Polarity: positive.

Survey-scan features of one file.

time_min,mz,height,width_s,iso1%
4.29,202.216,1.1e4,2,-
4.29,290.073,8.4e3,4,-
4.31,353.229,1.6e4,3,19
4.31,369.195,8.3e3,3,-
4.32,261.110,4.3e4,3,-
4.35,199.181,1.8e4,2,-
4.35,262.236,1.1e4,2,-
4.35,239.966,6.9e3,5,-
4.38,430.294,4.6e4,2,27
4.38,252.636,3.2e4,2,28
4.38,504.262,2.2e4,2,-
4.38,488.294,1.7e4,2,29
4.40,239.962,6.7e3,4,-
4.47,272.933,7.6e3,6,-
4.48,760.584,1.0e4,21,-
4.48,464.280,6.1e3,4,-
4.51,298.044,3.7e4,1,-
4.51,188.920,1.3e4,1,-
4.51,455.278,9.3e3,2,-
4.51,231.907,8.3e3,26,-
4.51,280.099,8.1e3,2,-
4.53,128.019,1.1e4,108,-
4.54,236.999,5.5e3,11,-
4.55,272.936,7.9e3,4,-
4.55,160.986,7.8e3,106,-
4.57,557.221,8.8e3,3,27
4.59,464.284,1.1e4,4,27
4.59,538.250,7.8e3,3,29
4.60,464.280,1.0e4,5,28
4.60,287.173,7.1e3,2,-
4.62,143.996,3.0e4,107,-
4.63,367.135,6.6e3,3,-
4.64,272.933,8.5e3,5,-
4.65,250.177,2.0e4,7,13
4.65,184.002,1.3e4,107,-
4.69,142.976,3.7e4,124,-
4.69,271.188,1.1e4,3,-
4.71,225.195,5.1e4,2,13
4.72,82.014,6.3e3,123,-
4.72,247.176,6.2e3,3,-
4.74,292.150,2.0e4,2,14
4.74,583.254,8.7e3,2,34
4.74,236.999,6.4e3,35,-
4.76,156.041,9.8e3,124,-
4.76,165.046,6.7e3,106,-
4.77,208.943,7.2e3,102,-
4.77,130.966,2.7e4,107,-
4.77,272.933,8.0e3,9,-
4.83,224.124,3.3e4,2,25
4.83,244.638,3.1e4,3,28
4.83,447.243,1.9e4,2,25
4.83,431.275,1.8e4,2,26
4.83,233.130,1.4e4,2,-
4.83,493.245,1.3e4,2,-
4.83,488.267,8.4e3,2,32
4.83,226.628,7.3e3,2,33
4.83,426.319,7.1e3,3,25
4.83,353.157,6.9e3,3,-
4.84,235.633,1.3e4,3,-
4.86,309.130,1.7e4,2,15
4.86,475.242,6.9e3,2,24
4.86,365.277,6.8e3,3,-
4.89,272.933,8.6e3,6,-
4.89,215.092,5.3e3,50,-
4.91,414.299,5.3e4,2,22
4.91,299.183,3.3e4,3,14
4.91,488.267,7.1e3,3,27
4.91,472.301,6.6e3,3,26
4.92,128.950,1.3e4,124,-
4.92,230.246,5.5e4,3,14
4.94,239.966,8.2e3,31,-
4.94,231.907,6.8e3,9,-
4.95,255.945,1.2e4,37,-
4.95,272.936,7.8e3,3,-
4.96,255.942,1.1e4,3,-
4.97,344.217,5.6e3,3,-
4.98,288.291,1.1e4,3,-
4.98,272.933,8.4e3,3,-
4.98,245.077,6.1e3,3,-
4.98,385.307,5.5e3,3,-
5.01,298.045,3.8e4,2,-
5.01,215.921,3.0e4,2,-
5.01,241.982,2.2e4,3,-
5.01,316.054,1.3e4,2,-
5.01,188.918,1.2e4,1,-
5.01,318.877,9.9e3,1,-
5.01,231.908,8.1e3,11,-
5.01,151.035,7.9e3,99,14
5.01,280.097,7.5e3,1,-
5.01,77.039,5.9e3,2,-
5.02,214.089,4.7e4,125,-
5.02,488.270,3.0e4,3,25
5.02,432.312,2.4e4,3,23
5.02,472.300,2.4e4,3,28
5.02,256.148,7.1e3,2,-
5.02,253.642,6.8e3,3,-
5.02,158.027,2.7e4,125,-
5.02,432.308,1.9e4,3,28
5.02,244.638,1.7e4,3,-
5.02,158.961,1.1e4,116,-
5.03,272.257,1.1e4,2,-
5.05,239.966,8.2e3,10,-
5.07,110.008,1.6e4,123,-
5.07,255.945,1.2e4,16,-
5.09,288.291,4.6e4,3,18
5.10,255.942,1.1e4,3,-
5.10,244.261,5.4e3,2,-
5.11,491.228,6.5e4,2,21
5.11,215.158,5.1e4,3,-
5.11,97.992,4.4e4,90,-
5.11,535.205,2.4e4,3,24
5.11,218.151,6.1e3,60,-
5.11,318.107,1.3e4,3,16
5.14,254.249,5.9e4,3,16
5.15,214.252,2.1e4,3,-
5.17,348.989,7.6e3,3,-
5.17,350.986,7.5e3,4,-
5.18,388.304,5.8e3,3,26
5.19,272.936,7.9e3,5,-
5.19,256.299,8.6e3,3,-
5.19,419.239,6.0e3,3,30
5.20,288.291,7.4e3,2,-
5.20,215.092,5.8e3,68,-
5.21,228.267,7.1e3,3,-
5.22,230.246,3.6e4,3,14
5.22,123.040,1.3e4,124,-
5.22,139.018,5.8e3,108,-
5.26,239.966,8.3e3,12,-
5.26,231.907,6.0e3,9,-
5.27,839.863,8.2e3,3,-
5.27,238.216,6.3e3,3,-
5.28,839.458,1.3e4,3,13
5.28,839.663,1.1e4,3,-
5.28,847.044,7.0e3,3,-
5.28,846.851,5.8e3,3,39
5.28,839.269,1.0e4,3,-
5.28,847.052,7.7e3,3,18
5.28,847.253,7.2e3,3,-
5.32,174.127,2.6e4,3,13
5.32,298.274,1.8e4,3,-
5.32,320.256,8.4e3,3,23
5.33,387.323,5.0e4,2,20
5.34,324.235,2.1e4,2,20
5.35,255.945,1.2e4,24,-
5.38,112.978,1.2e4,123,-
5.38,185.114,7.3e3,105,-
5.40,272.933,8.6e3,33,-
5.41,358.293,5.6e3,3,-
5.41,134.116,5.4e3,121,-
5.41,437.193,2.4e4,3,21
5.42,415.211,7.9e3,3,26
5.42,414.322,7.6e3,3,22
5.42,453.167,7.3e3,3,24
5.42,370.294,7.7e3,2,-
5.43,268.264,2.3e4,3,19
5.43,429.368,2.3e4,2,23
5.44,346.197,1.8e4,3,17
5.45,325.138,1.2e4,3,18
5.45,238.611,1.0e4,3,-
5.45,459.465,4.8e4,3,-
5.45,159.076,1.3e4,3,-
5.45,307.127,1.2e4,3,15
5.45,459.636,7.8e3,2,-
5.45,521.215,6.8e3,3,31
5.46,482.321,7.9e3,3,30
5.46,230.119,6.2e3,3,-
5.47,255.942,1.0e4,3,-
5.48,370.295,1.4e4,2,-
5.49,293.207,7.2e3,6,-
5.49,337.233,6.0e3,5,-
5.50,302.305,4.6e4,3,18
5.50,104.106,6.4e3,3,-
5.50,468.307,3.2e4,3,21
5.51,457.230,1.1e4,3,23
5.51,279.096,4.2e4,2,18
5.51,298.044,3.0e4,2,-
5.51,362.889,2.2e4,2,-
5.51,88.951,1.6e4,1,-
5.51,198.939,1.3e4,82,-
5.51,188.919,1.3e4,1,-
5.51,101.949,1.0e4,82,-
5.51,318.878,9.8e3,1,-
5.51,273.956,5.7e3,12,-
5.52,167.012,1.6e4,120,-
5.53,318.300,1.4e4,3,21
5.54,531.267,9.8e3,3,26
5.55,272.200,2.1e4,3,-
5.55,459.377,8.2e3,3,24
5.58,492.308,8.4e3,3,31
5.58,440.336,8.1e3,3,25
5.59,455.386,9.5e3,3,28
5.59,272.936,7.7e3,3,-
5.60,426.262,2.7e4,3,-
5.61,346.308,8.2e3,2,25
5.61,175.132,7.3e3,3,-
5.62,382.316,1.6e4,3,21
5.62,552.260,2.5e4,2,23
5.62,295.608,1.3e4,3,30
5.62,569.249,7.0e3,3,26
5.63,490.290,5.3e4,3,19
5.63,468.527,2.7e4,2,-
5.63,262.637,1.3e4,3,-
5.63,450.294,6.8e3,3,-
5.63,396.310,6.5e3,3,25
5.64,339.265,6.0e3,3,26
5.64,263.201,2.3e4,3,-
5.64,227.636,8.3e3,2,34
5.64,472.271,8.1e3,2,24
5.64,431.246,5.8e3,2,-
5.64,237.140,5.3e3,3,-
5.65,282.277,9.4e3,3,16
5.66,452.275,6.9e3,3,26
5.67,518.322,2.1e4,3,24
5.67,278.638,7.0e3,3,-
5.68,229.269,5.9e3,3,-
5.69,494.322,6.2e4,4,20
5.69,228.270,3.8e4,3,16
5.69,542.324,6.3e3,3,34
5.69,266.641,1.5e4,3,33
5.72,322.270,4.1e4,2,17
5.72,284.292,2.3e4,3,-
5.72,252.269,1.9e4,3,-
5.72,264.268,1.4e4,3,-
5.72,282.583,1.2e4,2,-
5.72,384.240,5.8e3,2,26
5.72,231.910,6.1e3,4,-
5.73,61.008,7.4e3,118,-
5.74,272.933,7.5e3,6,-
5.74,149.058,1.0e4,3,-
5.75,255.945,1.1e4,27,-
5.75,239.966,8.4e3,26,-
5.75,231.907,5.8e3,9,-
5.75,416.337,5.2e4,3,20
5.77,410.265,1.5e4,3,23
5.77,490.222,8.9e3,2,24
5.77,374.321,7.8e3,3,-
5.77,434.266,7.2e3,3,-
5.78,242.285,1.6e4,3,16
5.78,245.615,1.2e4,3,-
5.78,447.180,1.2e4,3,20
5.78,474.257,9.2e3,3,-
5.78,490.227,7.9e3,3,27
5.78,311.258,7.0e3,3,24
5.80,532.274,5.3e3,5,34
5.80,494.551,5.2e4,4,9
5.80,267.139,4.1e4,5,-
5.80,578.277,3.3e4,4,29
5.80,308.616,1.7e4,5,35
5.80,595.266,1.1e4,5,34
5.80,494.727,9.8e3,2,-
5.80,267.648,8.9e3,5,-
5.80,513.297,8.7e3,2,60
5.80,476.313,7.4e3,5,26
5.80,300.627,6.7e3,5,27
5.82,304.300,2.1e4,3,23
5.82,258.281,1.4e4,3,-
5.83,255.193,2.3e4,3,-
5.83,482.325,1.3e4,3,25
5.84,277.236,9.5e3,3,19
5.85,322.292,6.8e3,2,19
5.85,256.299,6.0e3,3,-
5.86,343.245,3.0e4,3,17
5.86,321.265,1.9e4,3,-
5.86,511.156,1.4e4,3,26
5.86,527.131,7.7e3,3,29
5.87,302.305,5.2e4,3,17
5.87,284.295,1.4e4,3,-
5.88,478.292,2.2e4,3,24
5.88,337.272,1.2e4,3,-
5.88,415.352,1.2e4,3,25
5.90,361.273,8.5e3,4,25
5.90,271.656,5.8e3,3,43
5.91,279.650,4.8e4,2,28
5.91,502.292,1.8e4,3,26
5.91,321.626,5.9e3,3,38
5.91,568.339,5.4e3,3,29
5.91,542.321,2.3e4,3,25
5.91,604.291,9.0e3,3,36
5.91,296.294,7.6e3,3,23
5.92,786.597,5.5e3,82,-
5.92,544.338,4.2e4,3,25
5.92,442.352,3.9e4,3,24
5.92,291.646,1.2e4,3,36
5.93,81.520,2.1e4,115,-
5.93,440.276,8.9e3,3,23
5.93,239.966,7.1e3,12,-
5.96,260.641,3.1e4,3,29
5.96,504.305,1.6e4,5,21
5.96,566.275,7.8e3,3,-
5.97,526.292,2.8e4,3,25
5.97,527.294,6.9e3,3,-
5.99,568.340,6.2e4,3,25
5.99,303.648,1.8e4,3,27
5.99,473.198,3.2e4,3,20
5.99,500.273,2.4e4,3,23
5.99,516.240,1.9e4,3,23
5.99,460.281,1.3e4,3,24
5.99,590.318,1.1e4,3,-
5.99,524.274,7.8e3,2,-
6.00,258.623,2.3e4,4,28
6.00,337.273,1.7e4,3,22
6.00,479.187,1.1e4,3,-
6.00,497.197,1.0e4,3,-
6.00,478.516,1.0e4,2,-
6.00,455.185,9.9e3,4,-
6.00,457.399,9.7e3,3,27
6.00,540.241,6.6e3,2,-
6.01,518.291,1.0e4,2,56
6.01,659.249,9.0e3,5,27
6.01,361.272,7.1e3,4,25
6.01,530.289,6.3e3,2,65
6.01,298.046,3.4e4,3,-
6.01,231.910,9.9e3,2,-
6.01,316.053,8.5e3,2,-
6.02,603.291,1.5e4,5,-
6.02,643.279,1.1e4,4,30
6.02,520.754,5.0e4,3,27
6.02,539.317,5.0e4,2,54
6.02,271.660,4.3e4,3,39
6.02,321.624,3.4e4,3,34
6.02,520.869,3.3e4,2,48
6.02,558.293,3.2e4,3,22
6.02,542.558,2.8e4,2,-
6.02,621.283,2.4e4,3,23
6.02,483.248,2.4e4,3,26
6.02,627.295,1.7e4,3,-
6.02,330.124,1.6e4,4,41
6.02,313.635,1.4e4,3,39
6.02,544.578,9.7e3,2,-
6.02,521.986,8.9e3,2,-
6.02,319.195,7.4e3,3,-
6.02,281.645,7.1e3,3,-
6.02,283.657,6.8e3,3,-
6.02,582.297,6.6e3,3,22
6.02,589.792,6.5e3,3,-
6.02,531.322,6.2e3,3,79
6.03,291.646,6.6e4,3,28
6.03,551.312,1.5e4,2,58
6.03,628.293,1.2e4,3,27
6.03,279.092,1.1e4,25,-
6.03,588.311,9.3e3,4,-
6.03,550.303,6.8e3,3,69
6.03,240.096,6.3e3,4,-
6.03,333.622,5.5e3,3,46
6.04,436.282,3.3e4,4,19
6.04,472.341,1.3e4,3,26
6.06,239.962,6.5e3,2,21
6.08,330.334,1.3e4,3,23
6.08,184.002,1.0e4,7,-
6.09,255.942,9.2e3,6,-
6.10,386.326,9.1e3,3,25
6.10,239.966,7.1e3,12,-
6.10,473.202,5.3e3,3,-
6.11,466.292,1.8e4,3,21
6.11,479.295,9.1e3,3,23
6.12,140.999,1.1e4,124,-
6.12,235.169,2.3e4,3,17
6.13,273.646,1.9e4,3,-
6.14,528.308,9.1e3,3,25
6.14,530.321,9.2e3,4,28
6.14,286.310,7.4e3,3,-
6.15,246.623,1.9e4,3,25
6.15,476.273,1.4e4,3,21
6.15,492.240,1.1e4,3,20
6.15,449.197,8.9e3,3,21
6.15,570.353,1.7e4,3,28
6.15,546.354,9.5e3,3,31
6.15,304.655,5.3e3,3,45
6.16,279.233,6.5e4,4,15
6.16,340.320,6.7e3,5,-
6.16,494.292,5.6e3,1,49
6.17,462.298,5.2e4,3,18
6.17,276.654,1.6e4,2,21
6.17,295.196,6.2e3,3,18
6.17,598.279,5.5e3,3,-
6.17,580.292,6.7e4,3,25
6.17,184.073,4.0e4,3,-
6.17,309.625,2.9e4,3,27
6.17,496.745,2.9e4,2,-
6.17,515.312,2.7e4,2,53
6.17,534.294,2.4e4,3,23
6.17,597.282,2.0e4,3,-
6.17,240.099,2.0e4,3,-
6.17,603.298,1.8e4,3,30
6.17,268.660,1.7e4,3,-
6.17,518.555,1.7e4,2,-
6.17,336.220,1.4e4,3,19
6.17,496.859,1.3e4,2,33
6.17,459.246,1.3e4,3,29
6.17,301.634,1.1e4,3,42
6.17,564.314,8.3e3,3,38
6.17,259.658,6.1e3,3,43
6.19,474.355,5.6e3,3,34
6.21,255.942,8.8e3,3,-
6.22,124.086,3.1e4,72,-
6.22,332.330,1.2e4,3,24
6.22,412.341,6.4e3,3,-
6.22,184.002,9.4e3,4,-
6.23,90.507,1.3e4,58,-
6.23,478.321,2.9e4,3,30
